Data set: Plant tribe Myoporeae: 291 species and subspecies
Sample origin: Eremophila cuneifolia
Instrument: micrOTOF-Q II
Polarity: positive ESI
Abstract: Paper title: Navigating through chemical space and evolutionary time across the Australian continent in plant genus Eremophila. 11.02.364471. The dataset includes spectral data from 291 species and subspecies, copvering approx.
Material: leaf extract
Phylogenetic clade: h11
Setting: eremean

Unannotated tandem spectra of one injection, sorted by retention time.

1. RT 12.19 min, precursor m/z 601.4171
**8 to 33%** 566.408 255.206 189.088 137.131 584.412
**over 33%** 245.155 301.215 565.402 583.411 109.101

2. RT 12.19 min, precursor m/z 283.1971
**up to 8%** 157.104 159.118 187.144 91.054
**8 to 33%** 145.102 95.086 199.146 143.085 119.087
**over 33%** 270.052

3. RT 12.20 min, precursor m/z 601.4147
**8 to 33%** 109.102 246.158 283.203 231.135 255.214 566.409
**over 33%** 245.154 583.408 565.397 301.215

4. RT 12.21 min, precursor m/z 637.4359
**up to 8%** 302.220 109.102 233.154 199.146 95.085
**8 to 33%** 301.216 246.154 255.210 283.202
**over 33%** 245.153

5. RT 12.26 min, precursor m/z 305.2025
**8 to 33%** 177.086 81.070 163.077 151.081 109.104 71.050 109.069 124.046
**over 33%** 137.060 123.045

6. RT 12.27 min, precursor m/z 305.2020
**up to 8%** 81.070 109.101 189.087 105.070
**8 to 33%** 177.093 109.064 163.075 138.061
**over 33%** 137.059 123.045

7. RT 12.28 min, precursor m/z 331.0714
**up to 8%** 105.070 123.123 317.114 107.086
**8 to 33%** 315.193 257.152 127.110 317.059 183.123
**over 33%** 316.060

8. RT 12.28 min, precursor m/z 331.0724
**up to 8%** 213.157 297.198 315.036 149.090
**8 to 33%** 257.155 317.063 127.112 119.084
**over 33%** 316.057 315.199

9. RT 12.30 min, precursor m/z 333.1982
**8 to 33%** 316.198 316.060 71.050 331.081 105.072 107.086
**over 33%** 315.194 257.154 127.114 317.053

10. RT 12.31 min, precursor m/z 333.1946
**up to 8%** 131.048
**8 to 33%** 71.048 316.053 316.199 317.061 258.154 331.087
**over 33%** 315.194 257.154 127.112

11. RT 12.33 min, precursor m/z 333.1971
**up to 8%** 331.082 128.111 131.048
**8 to 33%** 316.199 71.050 258.158 317.058
**over 33%** 315.194 257.153 127.111

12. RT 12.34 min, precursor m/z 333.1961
**up to 8%** 317.075 316.057 297.185 131.085
**8 to 33%** 316.199 258.159 71.048
**over 33%** 315.195 257.153 127.112

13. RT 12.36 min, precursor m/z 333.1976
**8 to 33%** 316.198 71.049 258.163 159.081 165.063 316.056 133.100
**over 33%** 315.196 257.154 127.112

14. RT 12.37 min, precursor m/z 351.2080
**up to 8%** 71.050
**8 to 33%** 165.055 333.210 316.200 109.101 149.061 83.049 121.100 151.038
**over 33%** 315.193

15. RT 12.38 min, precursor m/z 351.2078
**8 to 33%** 165.055 316.201 71.048 149.060 83.049 151.111 151.039 109.100
**over 33%** 315.195 333.208

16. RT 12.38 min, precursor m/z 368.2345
**up to 8%** 71.048
**8 to 33%** 316.198 334.206 149.061 151.115 227.140 165.055 299.198
**over 33%** 315.195 333.212

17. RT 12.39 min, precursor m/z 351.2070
**up to 8%** 227.142
**8 to 33%** 316.199 149.058 83.048 71.049 151.039 121.102
**over 33%** 315.194 165.054 333.206

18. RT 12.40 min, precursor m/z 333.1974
**8 to 33%** 316.200 257.150 127.110 149.058 151.113 121.102 131.087 145.099
**over 33%** 315.195 165.054

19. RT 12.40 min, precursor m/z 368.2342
**up to 8%** 149.058 121.102 317.203 109.100 95.085
**8 to 33%** 316.195 165.054 334.214
**over 33%** 315.195 333.204

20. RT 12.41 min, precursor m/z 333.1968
**8 to 33%** 121.060 71.048 257.156 151.040 297.190 121.100 97.066
**over 33%** 315.197 165.056 316.193

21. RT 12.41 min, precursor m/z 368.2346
**up to 8%** 334.213 127.113 121.103 297.188 139.113 245.157
**8 to 33%** 316.199 165.057
**over 33%** 315.197 333.210

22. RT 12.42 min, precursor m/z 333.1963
**8 to 33%** 316.200 149.058 127.110 71.049 147.081 139.113 121.101 147.042
**over 33%** 315.195 165.054

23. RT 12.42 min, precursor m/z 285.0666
**up to 8%** 121.099 173.128 159.115 119.086 109.103
**8 to 33%** 271.052 269.043 135.115 242.057
**over 33%** 270.053

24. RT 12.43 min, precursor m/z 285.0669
**up to 8%** 119.086 145.100 157.103
**8 to 33%** 269.044 271.054 173.131 81.069 107.087 105.069
**over 33%** 270.052

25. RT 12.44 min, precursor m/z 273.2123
**8 to 33%** 147.080 175.112 121.067 148.083 162.099 133.066 91.052 133.096 105.068
**over 33%** 161.096

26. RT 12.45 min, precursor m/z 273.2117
**up to 8%** 175.112 133.067 133.100 105.069 107.051 119.087
**8 to 33%** 147.082 162.099 175.139
**over 33%** 161.096

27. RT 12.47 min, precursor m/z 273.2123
**up to 8%** 95.086 105.069 107.048 71.085 121.064
**8 to 33%** 162.100 133.062 175.113
**over 33%** 161.096 147.080

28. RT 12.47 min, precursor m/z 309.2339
**8 to 33%** 121.066 69.071 133.102 147.080 147.113 107.048 93.069 109.100 107.085
**over 33%** 161.097

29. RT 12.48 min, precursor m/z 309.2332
**8 to 33%** 69.071 147.081 121.066 105.069 133.101 109.101 163.110 119.087 107.051
**over 33%** 161.096

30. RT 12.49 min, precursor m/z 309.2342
**8 to 33%** 69.070 81.069 133.102 121.064 147.081 105.071 93.069 175.114 107.085
**over 33%** 161.096

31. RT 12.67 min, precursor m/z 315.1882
**8 to 33%** 269.190 123.079 145.101 297.182 301.065 95.085 173.132 199.148 105.068
**over 33%** 300.063

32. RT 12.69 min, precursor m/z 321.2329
**8 to 33%** 135.044
**over 33%** 149.059 105.070 135.115 95.086 109.101 145.099 201.164 257.227 81.069

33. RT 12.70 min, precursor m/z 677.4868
**up to 8%** 163.075
**8 to 33%** 257.226 275.237 321.242 149.060 304.237 247.169 286.225
**over 33%** 303.231 285.222

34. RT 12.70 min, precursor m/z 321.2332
**over 33%** 149.060 105.070 257.224 201.164 95.084 135.044 109.102 145.101 135.117 69.069

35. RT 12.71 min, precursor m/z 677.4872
**up to 8%** 163.076
**8 to 33%** 257.226 275.237 321.241 304.234 149.060 247.169 286.224
**over 33%** 303.231 285.221

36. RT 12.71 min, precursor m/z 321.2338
**over 33%** 149.060 257.226 201.165 105.070 135.116 81.070 95.086 109.102 135.045 145.102

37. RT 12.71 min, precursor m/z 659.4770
**8 to 33%** 257.226 275.235 304.235 321.245 191.107 286.222 247.172
**over 33%** 303.232 285.224 149.061

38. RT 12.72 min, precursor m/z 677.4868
**up to 8%** 163.076
**8 to 33%** 257.226 275.237 321.243 304.235 149.060 247.169 286.224
**over 33%** 303.231 285.221

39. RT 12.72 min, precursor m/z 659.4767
**8 to 33%** 321.243 304.237 275.236 247.169 163.075 191.105
**over 33%** 303.230 285.220 149.059 257.225

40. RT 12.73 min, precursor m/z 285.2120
**8 to 33%** 107.086 159.118 133.066 81.068 91.052
**over 33%** 187.149 105.071 131.083 145.101 83.050

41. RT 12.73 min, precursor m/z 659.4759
**8 to 33%** 257.229 321.240 275.236 304.237 163.075 247.171 177.093
**over 33%** 303.232 149.059 285.222

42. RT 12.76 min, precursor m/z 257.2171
**over 33%** 145.101 159.114 201.162 105.071 131.084 81.069 95.086 161.132 93.070 133.102

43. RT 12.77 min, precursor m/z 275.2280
**over 33%** 135.116 107.085 189.164 109.101 133.102 71.050 121.102 159.118 95.086 147.115

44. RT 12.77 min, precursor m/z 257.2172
**over 33%** 145.102 173.132 131.084 159.118 105.069 81.070 201.164 107.087 187.147 119.083

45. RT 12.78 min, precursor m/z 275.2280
**8 to 33%** 147.118 121.101 173.131
**over 33%** 135.117 107.085 93.069 109.101 95.085 189.163 105.070

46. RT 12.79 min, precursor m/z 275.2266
**8 to 33%** 107.087 79.057 147.117 173.135 161.130 95.085
**over 33%** 135.117 189.164 109.102 81.071

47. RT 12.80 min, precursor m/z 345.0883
**up to 8%** 316.054
**8 to 33%** 331.076 313.067 284.065
**over 33%** 330.074 312.063 329.063 287.057 315.050 281.044

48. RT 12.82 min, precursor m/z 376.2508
**8 to 33%** 303.182 358.245 276.168 219.117 241.163 191.091
**over 33%** 302.186 293.187 292.206 209.128

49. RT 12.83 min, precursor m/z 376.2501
**up to 8%** 208.145 218.130
**8 to 33%** 275.178 358.241 294.205 303.192
**over 33%** 302.186 293.187 292.200 209.130

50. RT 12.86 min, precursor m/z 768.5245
**up to 8%** 378.270 512.983 395.323
**8 to 33%** 377.261 394.283
**over 33%** 376.260 393.283

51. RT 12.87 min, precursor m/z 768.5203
**up to 8%** 395.298 262.104
**8 to 33%** 377.261 394.286
**over 33%** 376.261 393.286

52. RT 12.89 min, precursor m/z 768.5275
**up to 8%** 377.360 378.247 378.300 395.287 293.090
**8 to 33%** 394.280 377.266
**over 33%** 376.259 393.288

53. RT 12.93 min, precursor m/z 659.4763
**8 to 33%** 275.238 304.233 321.243 247.172 233.153 163.075
**over 33%** 303.230 149.060 257.226 285.220

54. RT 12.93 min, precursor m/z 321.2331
**over 33%** 149.059 135.117 257.227 109.102 105.071 159.117 201.165 107.085 81.070 95.086

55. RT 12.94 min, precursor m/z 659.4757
**8 to 33%** 257.226 275.238 304.235 321.246 163.075 247.167 205.122
**over 33%** 303.232 149.060 285.220

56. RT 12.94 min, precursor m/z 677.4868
**up to 8%** 219.138
**8 to 33%** 257.226 149.060 275.237 304.235 321.243 247.169 163.075
**over 33%** 303.232 285.221

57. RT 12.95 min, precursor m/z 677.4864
**8 to 33%** 285.221 257.226 275.237 149.060 304.235 321.243 247.169 163.075 219.138
**over 33%** 303.232

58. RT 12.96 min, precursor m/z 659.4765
**8 to 33%** 304.234 321.243 163.076 247.169 191.106
**over 33%** 303.233 149.060 285.221 257.226 275.236

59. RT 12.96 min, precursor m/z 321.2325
**over 33%** 149.059 135.116 257.226 201.165 109.102 105.069 173.132 69.069 81.070 95.085

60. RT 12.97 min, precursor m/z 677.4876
**up to 8%** 219.139
**8 to 33%** 257.227 275.237 149.060 304.236 321.243 247.169 163.075
**over 33%** 303.232 285.221

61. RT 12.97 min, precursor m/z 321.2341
**over 33%** 149.060 201.164 135.115 257.227 95.086 109.102 187.147 91.054 173.133 105.071

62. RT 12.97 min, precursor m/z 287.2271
**8 to 33%** 143.086 171.116 185.134 117.071 91.053
**over 33%** 119.087 157.100 105.070 145.100 159.118

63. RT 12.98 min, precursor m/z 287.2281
**8 to 33%** 143.085 171.119 185.132 201.165 69.071
**over 33%** 119.085 157.102 105.070 159.116 145.101

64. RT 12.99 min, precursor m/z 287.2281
**8 to 33%** 171.114 185.135 131.087 143.087 201.164
**over 33%** 119.086 105.070 157.100 159.117 145.102

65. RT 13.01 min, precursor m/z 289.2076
**8 to 33%** 120.090 160.122 143.087 121.103 71.049
**over 33%** 119.085 105.070 157.101 145.103 159.115

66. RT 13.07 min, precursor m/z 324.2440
**over 33%** 161.095 121.064 159.080 187.111 147.080 107.050 215.144 271.205 69.068 71.048

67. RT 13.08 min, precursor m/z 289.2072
**8 to 33%** 187.113 145.061 173.096 215.142 69.069
**over 33%** 121.065 159.079 161.095 147.081 107.049

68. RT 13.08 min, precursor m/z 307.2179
**8 to 33%** 107.049 71.049 69.070 215.141 173.096
**over 33%** 121.065 159.081 161.097 147.081 187.112

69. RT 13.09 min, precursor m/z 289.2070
**8 to 33%** 215.141 173.100 187.112 69.069 145.067
**over 33%** 121.065 159.081 161.096 147.080 107.050

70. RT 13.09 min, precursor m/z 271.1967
**8 to 33%** 145.064 215.144 201.125 121.066
**over 33%** 159.082 161.096 147.081 187.111 173.096 69.069

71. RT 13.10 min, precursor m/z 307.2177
**8 to 33%** 173.097 215.143 127.112 71.049
**over 33%** 121.065 161.096 147.080 159.081 107.050 187.112

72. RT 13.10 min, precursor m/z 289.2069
**8 to 33%** 107.050 187.113 173.095 201.128 215.142 69.070
**over 33%** 121.065 159.081 161.097 147.081

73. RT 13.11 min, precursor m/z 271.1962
**8 to 33%** 175.111
**over 33%** 161.095 147.081 159.081 187.111 173.094 69.070 215.144 145.065 201.127

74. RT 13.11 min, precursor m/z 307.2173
**8 to 33%** 107.049 173.096 69.070 215.145 71.049
**over 33%** 121.065 159.081 161.097 147.081 187.111

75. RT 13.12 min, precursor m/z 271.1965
**8 to 33%** 201.128 121.064
**over 33%** 159.081 147.081 161.097 187.111 215.144 145.065 173.095 69.070

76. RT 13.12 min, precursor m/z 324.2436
**8 to 33%** 107.048 173.097 201.128 127.111
**over 33%** 121.066 161.096 159.081 147.081 187.113 215.142

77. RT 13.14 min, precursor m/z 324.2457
**8 to 33%** 215.142 173.097 107.048 271.207 127.112
**over 33%** 121.065 161.096 147.081 187.111 159.080

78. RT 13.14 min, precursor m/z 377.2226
**8 to 33%** 299.202 271.207 143.085
**over 33%** 197.133 105.071 155.086 145.102 131.087 185.132 173.132

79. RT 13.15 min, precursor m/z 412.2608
**8 to 33%** 131.086 299.199 155.087
**over 33%** 197.132 145.100 253.193 271.205 173.132 105.069 185.132

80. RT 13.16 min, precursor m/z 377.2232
**8 to 33%** 185.137
**over 33%** 145.102 197.133 105.069 131.087 155.087 173.131 299.201 169.100 271.203

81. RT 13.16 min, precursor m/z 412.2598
**8 to 33%** 185.133 155.087 169.100
**over 33%** 197.132 145.101 271.206 253.198 105.068 173.132 299.200

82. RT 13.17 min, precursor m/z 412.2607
**8 to 33%** 131.086 105.070 299.204 155.084
**over 33%** 197.132 145.103 253.197 173.132 185.132 271.209

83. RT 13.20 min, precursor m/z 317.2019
**8 to 33%** 173.130 143.086 105.069 145.097 81.070 171.115 84.053 119.083 109.101
**over 33%** 83.049

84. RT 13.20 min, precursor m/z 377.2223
**8 to 33%** 299.204 173.136 271.204 169.099
**over 33%** 197.132 145.101 105.070 131.088 155.085 185.134

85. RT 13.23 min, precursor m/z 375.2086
**8 to 33%** 67.053 315.196 105.070 197.132 173.132 145.101 131.085
**over 33%** 95.049 83.048 201.130

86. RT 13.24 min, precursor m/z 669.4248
**up to 8%** 272.211 243.137
**8 to 33%** 318.215 271.206 217.158 83.049 335.222 300.205
**over 33%** 317.210 299.201

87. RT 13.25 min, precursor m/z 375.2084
**8 to 33%** 315.196 67.055 105.069 173.134 113.096 133.099 96.052
**over 33%** 95.049 83.049 201.130

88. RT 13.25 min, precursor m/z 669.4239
**up to 8%** 243.137 272.210
**8 to 33%** 271.204 318.215 217.159 83.049 300.204 335.219
**over 33%** 317.211 299.201

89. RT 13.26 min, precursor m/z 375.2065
**8 to 33%** 133.100 191.143 67.055 202.132 109.101 113.099
**over 33%** 95.050 201.128 83.049 315.199

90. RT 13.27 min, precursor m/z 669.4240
**up to 8%** 272.209 243.138
**8 to 33%** 271.205 318.214 83.049 217.158 335.220 300.207
**over 33%** 317.211 299.201

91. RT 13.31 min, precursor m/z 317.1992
**up to 8%** 109.102 131.086 171.117 95.087 155.086 169.102
**8 to 33%** 173.132 105.070 145.101
**over 33%** 83.049

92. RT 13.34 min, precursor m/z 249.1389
**up to 8%** 83.054 147.079 93.070 173.118 111.037
**8 to 33%** 165.088 57.069 119.089
**over 33%** 95.013 85.064

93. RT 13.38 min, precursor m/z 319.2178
**8 to 33%** 109.103 83.051 171.119 185.135 95.084
**over 33%** 105.069 145.102 187.148 143.089 131.086

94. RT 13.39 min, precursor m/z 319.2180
**8 to 33%** 157.100 171.115 199.146 185.130 71.049
**over 33%** 105.070 145.101 131.085 143.085 187.147

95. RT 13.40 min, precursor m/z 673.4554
**up to 8%** 256.213 145.102 131.086
**8 to 33%** 255.210 274.224 302.219 320.229
**over 33%** 273.220 301.216 319.226

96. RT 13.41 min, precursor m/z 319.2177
**8 to 33%** 157.101 199.147 91.055 133.101
**over 33%** 105.070 145.101 131.086 187.149 143.085 171.116

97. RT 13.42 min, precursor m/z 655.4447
**up to 8%** 131.084
**8 to 33%** 274.223 302.217 320.229 145.101 256.213
**over 33%** 273.222 319.226 301.217 255.211

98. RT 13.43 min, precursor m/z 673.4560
**up to 8%** 145.101 131.086 256.214
**8 to 33%** 255.210 274.225 302.219 320.230
**over 33%** 273.221 301.216 319.226

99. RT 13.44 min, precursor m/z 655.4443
**up to 8%** 131.084 256.212 145.099
**8 to 33%** 274.224 302.218 320.231
**over 33%** 273.221 301.215 319.224 255.213

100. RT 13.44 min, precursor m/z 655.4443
**up to 8%** 131.086
**8 to 33%** 274.226 302.220 320.230 256.213 145.101
**over 33%** 273.221 301.215 319.226 255.211

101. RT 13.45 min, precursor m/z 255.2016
**8 to 33%** 145.102 69.070 199.149 185.133 91.053
**over 33%** 143.085 131.085 157.102 129.070 171.117

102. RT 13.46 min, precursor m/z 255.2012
**8 to 33%** 69.070 199.150 185.132 144.089
**over 33%** 143.086 131.086 157.101 129.069 171.118 145.101

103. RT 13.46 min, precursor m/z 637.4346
**8 to 33%** 319.227 274.225 302.219 145.100 127.113 131.085 256.215
**over 33%** 273.220 301.216 255.209

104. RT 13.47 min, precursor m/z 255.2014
**8 to 33%** 145.101 69.069 199.146 185.133 117.069
**over 33%** 143.086 131.085 157.100 129.070 171.115

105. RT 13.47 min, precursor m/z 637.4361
**8 to 33%** 319.226 274.224 302.220 145.101 127.112 131.086 256.217
**over 33%** 273.220 301.216 255.211

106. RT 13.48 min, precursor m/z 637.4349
**8 to 33%** 274.224 302.219 256.217 145.103 131.086 127.113
**over 33%** 273.220 301.216 255.210 319.226

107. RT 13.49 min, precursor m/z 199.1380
**up to 8%** 91.054 115.055
**8 to 33%** 144.087 142.078 141.071 155.060
**over 33%** 143.085 129.071 157.101 128.062

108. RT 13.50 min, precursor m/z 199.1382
**up to 8%** 141.071
**8 to 33%** 157.101 142.078 144.090 117.065 131.085 91.057
**over 33%** 143.085 128.063 129.070

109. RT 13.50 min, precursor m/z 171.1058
**8 to 33%** 91.054 156.092 155.079 130.074 115.058
**over 33%** 128.063 141.070 129.070 143.085 142.078

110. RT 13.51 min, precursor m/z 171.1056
**8 to 33%** 156.094 130.072 155.060
**over 33%** 128.063 141.070 129.068 142.076 143.085 115.053 91.055

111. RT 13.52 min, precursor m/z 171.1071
**8 to 33%** 156.091 115.054 155.063 143.085 91.054 130.075
**over 33%** 128.063 141.069 129.070 142.079

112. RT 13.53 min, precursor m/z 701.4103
**8 to 33%** 356.192 347.183 274.224 357.186 365.199 356.689
**over 33%** 273.218 301.214 319.229 255.213

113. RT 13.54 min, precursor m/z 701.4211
**8 to 33%** 302.223 347.188 145.100 274.230 356.693
**over 33%** 273.224 301.217 319.227 356.198 255.212

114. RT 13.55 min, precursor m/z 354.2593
**over 33%** 145.100 131.085 199.149 273.223 143.087 105.070 187.148 171.117 255.210 159.115

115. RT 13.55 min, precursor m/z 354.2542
**over 33%** 145.101 273.221 131.086 171.116 255.210 105.070 187.147 127.112 199.147 301.214

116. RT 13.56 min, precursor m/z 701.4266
**8 to 33%** 320.237 274.223 302.219 357.192 346.183
**over 33%** 273.220 301.214 319.229 356.193 255.215

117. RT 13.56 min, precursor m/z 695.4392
**up to 8%** 342.217
**8 to 33%** 360.223 341.206
**over 33%** 359.219

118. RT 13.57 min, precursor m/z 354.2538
**8 to 33%** 157.104
**over 33%** 145.100 131.084 273.223 187.148 143.084 105.071 199.146 171.116 255.212
